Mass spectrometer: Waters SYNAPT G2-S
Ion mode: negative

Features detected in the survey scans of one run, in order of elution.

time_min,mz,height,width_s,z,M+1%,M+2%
13.36,178.949,6.1e2,5,-,-,-
13.36,793.403,5.2e2,7,-,-,-
13.36,189.931,4.7e2,7,-,-,-
13.41,310.871,5.9e2,5,-,-,-
13.42,409.237,3.9e2,15,-,-,-
13.44,116.928,1.3e3,6,-,-,-
13.46,164.927,6.2e2,9,-,-,-
13.46,551.048,5.8e2,9,-,-,-
13.47,353.034,5.0e2,9,-,-,-
13.47,324.865,3.2e2,5,-,-,-
13.47,312.857,2.9e2,9,-,-,-
13.47,541.030,2.7e2,10,-,-,-
13.49,258.991,1.2e3,11,-,-,-
13.49,320.037,5.7e2,8,-,-,-
13.49,582.987,5.2e2,10,-,-,-
13.49,205.979,4.9e2,7,-,-,-
13.49,316.815,3.8e2,7,-,-,-
13.51,321.044,1.3e3,7,-,-,-
13.51,200.995,1.2e3,8,2,21,-
13.51,422.983,1.2e3,8,-,-,-
13.51,200.987,1.1e3,7,-,-,-
13.51,160.842,1.1e3,7,-,-,-
13.51,206.986,8.6e2,6,-,-,-
13.51,162.839,7.9e2,6,-,-,-
13.51,160.019,7.9e2,8,-,-,-
13.51,310.858,7.2e2,10,-,-,-
13.51,173.997,7.1e2,8,-,-,-
13.51,332.792,5.8e2,7,-,-,-
13.51,167.008,5.7e2,7,-,-,-
13.51,276.896,5.3e2,16,-,-,-
13.51,438.955,5.0e2,9,-,-,-
13.51,231.015,4.5e2,8,-,-,-
13.51,126.881,4.2e2,8,-,-,-
13.51,205.976,4.2e2,8,-,-,-
13.51,188.854,4.0e2,10,-,-,-
13.51,199.007,3.5e2,11,-,-,-
13.51,215.992,3.2e2,8,-,-,-
13.51,250.840,3.1e2,12,-,-,-
13.53,320.886,2.6e3,14,1,12,-
13.53,207.994,1.3e3,7,-,-,-
13.53,213.976,7.6e2,6,-,-,-
13.53,186.856,7.0e2,9,-,-,-
13.53,170.871,6.3e2,6,-,-,-
13.53,136.909,6.0e2,8,-,-,-
13.53,215.002,5.8e2,6,-,-,-
13.53,326.830,5.6e2,8,-,-,-
13.53,330.806,5.6e2,5,-,-,-
13.53,214.985,5.2e2,5,-,-,-
13.53,184.877,4.9e2,8,-,-,-
13.53,128.878,4.6e2,7,-,-,-
13.53,228.010,4.4e2,7,-,-,-
13.53,196.921,3.5e2,12,-,-,-
13.53,172.867,3.4e2,7,-,-,-
13.53,134.865,3.2e2,19,-,-,-
13.53,165.999,3.0e2,8,-,-,-
13.53,178.051,2.6e2,14,-,-,-
13.53,341.817,2.5e2,8,-,-,-
13.54,411.979,2.0e3,18,-,-,-
13.54,102.948,1.8e3,15,-,-,-
13.54,180.899,1.2e3,9,-,-,-
13.54,466.818,7.5e2,10,-,-,-
13.54,408.789,4.9e2,8,-,-,-
13.54,182.897,4.6e2,7,-,-,-
13.54,282.853,4.5e2,18,-,-,-
13.54,187.942,3.3e2,18,-,-,-
13.54,342.837,3.2e2,13,-,-,-
13.54,340.856,3.1e2,11,-,-,-
13.54,500.925,2.6e2,12,-,-,-
13.57,342.815,1.9e3,12,-,-,-
13.57,194.905,1.6e3,15,-,-,-
13.57,554.721,9.4e2,6,-,-,-
13.57,326.844,7.4e2,24,-,-,-
13.57,476.779,6.0e2,8,-,-,-
13.57,188.933,5.8e2,10,-,-,-
13.57,308.864,4.6e2,9,-,-,-
13.57,344.815,4.5e2,10,-,-,-
13.57,292.869,4.4e2,8,-,-,-
13.57,335.863,3.9e2,12,-,-,-
13.57,472.772,3.6e2,9,-,-,-
13.57,408.825,3.5e2,12,-,-,-
13.57,486.769,3.4e2,7,-,-,-
13.57,254.838,3.2e2,6,-,-,-
13.57,157.930,3.2e2,7,-,-,-
13.57,414.746,3.1e2,9,-,-,-
13.57,556.724,3.1e2,9,-,-,-
13.57,300.827,2.8e2,12,-,-,-
13.59,336.859,3.7e3,9,1,10,18
13.59,340.836,1.9e3,11,-,-,-
13.59,150.915,9.0e2,18,-,-,-
13.59,482.791,5.9e2,9,-,-,-
13.59,334.864,5.0e2,9,-,-,-
13.59,166.910,4.9e2,13,-,-,-
13.59,303.861,4.4e2,12,-,-,-
13.59,218.869,4.0e2,7,-,-,-
13.59,148.899,3.1e2,17,-,-,-
13.59,258.917,2.8e2,11,-,-,-
13.59,440.762,2.7e2,7,-,-,-
13.59,153.895,2.5e2,11,-,-,-
13.61,146.938,3.4e3,13,1,6,-
13.61,298.825,9.9e2,11,-,-,-
13.61,262.858,9.9e2,10,-,-,-
13.61,240.910,6.4e2,17,-,-,-
13.61,294.830,5.3e2,10,-,-,-
13.61,410.802,3.3e2,12,-,-,-
13.61,476.772,3.3e2,7,-,-,-
13.62,343.916,9.4e2,31,-,-,-
13.62,346.792,3.2e2,17,-,-,-
13.62,408.820,2.6e2,7,-,-,-
13.62,364.799,2.5e2,8,-,-,-
13.62,556.734,2.5e2,7,-,-,-
13.64,152.895,3.4e3,25,-,-,-
13.64,196.885,2.3e3,29,-,-,-
13.64,154.894,4.9e2,20,-,-,-
13.64,340.819,3.2e2,11,-,-,-
13.64,322.886,2.6e2,8,-,-,-
13.66,150.899,3.8e2,18,-,-,-
13.66,348.772,3.7e2,18,-,-,-
13.66,416.758,3.5e2,14,-,-,-
13.66,412.984,3.4e2,9,-,-,-
13.66,206.972,3.1e2,24,-,-,-
13.66,180.973,3.1e2,20,-,-,-
13.66,453.787,2.7e2,15,-,-,-
13.66,220.882,2.7e2,17,-,-,-
13.66,414.780,2.7e2,7,-,-,-
13.67,307.856,8.1e2,15,-,-,-
13.67,263.867,4.7e2,15,-,-,-
13.67,217.861,3.1e2,7,-,-,-
13.67,521.775,2.4e2,11,-,-,-
13.69,101.941,4.1e2,34,-,-,-
13.71,264.873,8.0e2,19,-,-,-
13.71,324.862,5.3e2,13,-,-,-
13.71,207.931,3.4e2,21,-,-,-
13.73,235.926,6.4e2,26,-,-,-
13.73,112.985,3.6e2,16,-,-,-
13.73,332.860,3.0e2,10,-,-,-
13.75,283.265,2.6e2,18,-,-,-
13.75,170.890,2.6e2,24,-,-,-
13.75,198.881,2.5e2,12,-,-,-
13.77,145.930,1.5e3,33,-,-,-
13.79,313.813,3.9e2,13,-,-,-
13.79,262.860,2.8e2,10,-,-,-
13.81,168.890,1.5e3,44,-,-,-
13.81,170.888,4.4e2,17,-,-,-
13.81,154.895,4.4e2,11,-,-,-
13.81,400.788,2.6e2,11,-,-,-
13.81,393.770,2.4e2,22,-,-,-
13.82,243.879,2.9e2,19,-,-,-
13.84,239.903,6.2e2,26,-,-,-
13.86,241.883,1.6e3,52,-,-,-
13.86,248.847,1.2e3,40,-,-,-
13.86,332.800,6.1e2,17,-,-,-
13.86,358.811,2.7e2,15,-,-,-
13.89,346.815,6.4e2,34,-,-,-
13.89,345.809,2.6e2,10,-,-,-
13.91,270.829,1.6e3,43,-,-,-
13.91,153.903,4.4e2,32,-,-,-
13.91,136.922,3.6e2,34,-,-,-
13.91,195.912,3.5e2,32,-,-,-
13.91,309.872,2.9e2,15,-,-,-
13.94,197.892,8.3e2,51,-,-,-
13.94,146.939,3.8e2,9,-,-,-
13.94,213.887,3.7e2,7,-,-,-
13.94,151.923,2.7e2,19,-,-,-
13.95,272.828,4.7e2,16,-,-,-
13.95,384.761,2.7e2,9,-,-,-
13.97,250.844,3.4e2,8,-,-,-
13.97,338.817,3.2e2,31,-,-,-
13.97,271.836,2.7e2,21,-,-,-
13.97,412.760,2.6e2,11,-,-,-
14.01,151.887,4.5e2,24,-,-,-
14.01,400.787,2.8e2,5,-,-,-
14.02,365.810,5.8e2,24,-,-,-
14.02,358.841,2.8e2,18,-,-,-
14.04,245.844,4.4e2,5,-,-,-
14.04,316.826,3.0e2,12,-,-,-
14.04,451.743,2.6e2,24,-,-,-
14.06,133.930,3.8e2,28,-,-,-
14.06,250.847,3.3e2,15,-,-,-
14.07,371.840,3.4e2,29,-,-,-
14.07,272.824,3.0e2,9,-,-,-
14.12,503.707,2.8e2,20,-,-,-
14.12,384.768,2.5e2,20,-,-,-
14.15,345.806,3.7e2,29,-,-,-
14.15,332.840,2.6e2,23,-,-,-
14.17,367.789,7.6e2,45,-,-,-
14.17,368.796,5.8e2,35,-,-,-
14.17,218.885,3.1e2,22,-,-,-
14.17,377.798,2.8e2,39,-,-,-
14.17,472.775,2.6e2,9,-,-,-
14.19,287.832,3.8e2,10,-,-,-
14.21,221.842,4.9e2,34,-,-,-
14.21,249.834,4.1e2,12,-,-,-
14.21,250.846,2.9e2,26,-,-,-
14.24,257.819,4.7e2,7,-,-,-
14.24,390.779,4.1e2,8,-,-,-
14.26,315.827,9.8e2,58,-,-,-
14.26,194.927,5.7e2,38,-,-,-
14.26,345.810,3.5e2,21,-,-,-
14.26,332.837,2.7e2,30,-,-,-
14.26,450.790,2.5e2,23,-,-,-
